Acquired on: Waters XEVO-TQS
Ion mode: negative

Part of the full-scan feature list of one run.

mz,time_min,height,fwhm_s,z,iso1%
162.457,0.92,1.3e7,12,-,-
160.861,0.92,1.2e7,14,-,-
160.462,0.92,1.1e7,14,-,-
160.595,0.92,1.1e7,14,-,-
162.923,0.92,1.0e7,14,-,-
162.989,0.92,9.9e6,14,-,-
162.524,0.92,9.5e6,18,-,-
162.324,0.92,9.0e6,14,-,-
160.728,0.92,8.9e6,16,-,-
162.590,0.92,8.3e6,20,-,-
324.925,0.92,7.5e6,18,-,-
160.994,0.92,7.4e6,14,-,-
325.124,0.92,5.5e6,12,-,-
161.061,0.92,4.8e6,16,-,-
163.122,0.92,4.4e6,16,-,-
248.778,0.92,3.6e6,14,-,-
248.911,0.92,3.0e6,22,-,-
221.778,0.92,2.7e6,24,-,-
160.662,0.95,1.1e7,10,-,-
160.795,0.95,9.8e6,14,3,29
160.529,0.95,9.5e6,14,-,-
160.263,0.95,9.2e6,12,-,-
160.928,0.95,9.2e6,14,-,-
162.391,0.95,8.9e6,14,-,-
162.856,0.95,8.6e6,22,3,15
160.329,0.95,8.4e6,10,-,-
160.396,0.95,8.0e6,14,-,-
162.790,0.95,8.0e6,14,-,-
162.723,0.95,7.6e6,16,-,-
162.657,0.95,7.3e6,18,-,-
162.258,0.95,6.8e6,14,-,-
163.056,0.95,5.3e6,18,-,-
162.191,0.95,5.2e6,12,-,-
401.670,0.95,4.9e6,10,-,-
401.936,0.95,4.5e6,10,3,74
429.867,0.95,4.4e6,18,-,-
402.135,0.95,3.8e6,26,-,-
402.069,0.95,3.6e6,16,-,-
160.196,0.95,3.5e6,16,-,-
431.729,0.95,2.9e6,12,-,-
259.485,0.95,2.8e6,14,-,-
404.130,0.95,2.8e6,12,-,-
404.263,0.95,2.4e6,20,-,-
255.229,0.99,7.6e6,14,-,-
257.357,0.99,6.4e6,16,-,-
585.817,0.99,4.4e6,12,-,-
583.756,0.99,4.0e6,8,3,101
255.163,0.99,4.0e6,18,-,-
583.822,0.99,3.6e6,14,-,-
431.995,0.99,3.3e6,8,-,-
402.202,0.99,3.2e6,12,3,51
584.487,0.99,2.7e6,8,-,-
255.495,1.02,9.3e6,10,3,71
255.296,1.02,8.7e6,16,-,-
257.756,1.02,8.6e6,14,-,-
255.562,1.02,8.4e6,16,3,67
255.429,1.02,8.4e6,14,-,-
255.761,1.02,8.0e6,14,3,28
255.362,1.02,7.9e6,14,-,-
257.690,1.02,7.1e6,22,3,59
255.695,1.02,6.7e6,18,3,68
257.823,1.02,6.5e6,22,-,-
257.557,1.02,5.9e6,20,-,-
257.889,1.02,5.7e6,22,-,-
584.354,1.02,2.8e6,28,-,-
134.459,1.02,2.8e6,30,-,-
221.579,1.02,2.8e6,14,3,64
110.385,1.02,2.4e6,82,-,-
259.286,1.02,2.4e6,14,-,-
259.818,1.02,2.4e6,14,-,-
221.712,1.02,2.4e6,24,3,54
219.783,1.02,2.3e6,10,-,-
255.628,1.05,9.6e6,10,3,72
257.623,1.05,9.0e6,16,3,56
257.291,1.05,6.9e6,14,-,-
257.224,1.05,5.0e6,16,-,-
257.158,1.05,4.5e6,14,-,-
259.419,1.05,4.2e6,14,3,70
259.618,1.05,2.8e6,24,-,-
259.352,1.05,2.5e6,12,-,-
219.650,1.05,2.5e6,14,-,-
257.424,1.09,6.6e6,18,-,-
257.490,1.09,5.8e6,18,-,-
430.333,1.09,2.6e6,14,-,-
432.062,1.09,2.4e6,16,-,-
109.121,1.12,3.0e6,44,-,-
151.950,1.12,2.6e6,16,-,-
134.792,1.15,2.4e6,14,-,-
108.589,1.19,3.7e6,38,-,-
584.820,1.19,2.8e6,20,-,-
584.288,1.19,2.5e6,34,-,-
111.117,1.19,2.4e6,82,-,-
429.667,1.19,2.3e6,48,-,-
430.067,1.22,2.5e6,32,-,-
168.908,1.25,5.6e6,70,-,-
178.684,1.25,2.7e6,10,-,-
178.817,1.29,2.6e6,10,-,-
266.867,1.29,2.4e6,32,-,-
61.971,1.39,5.2e6,10,-,-
266.734,1.39,2.4e6,24,3,68
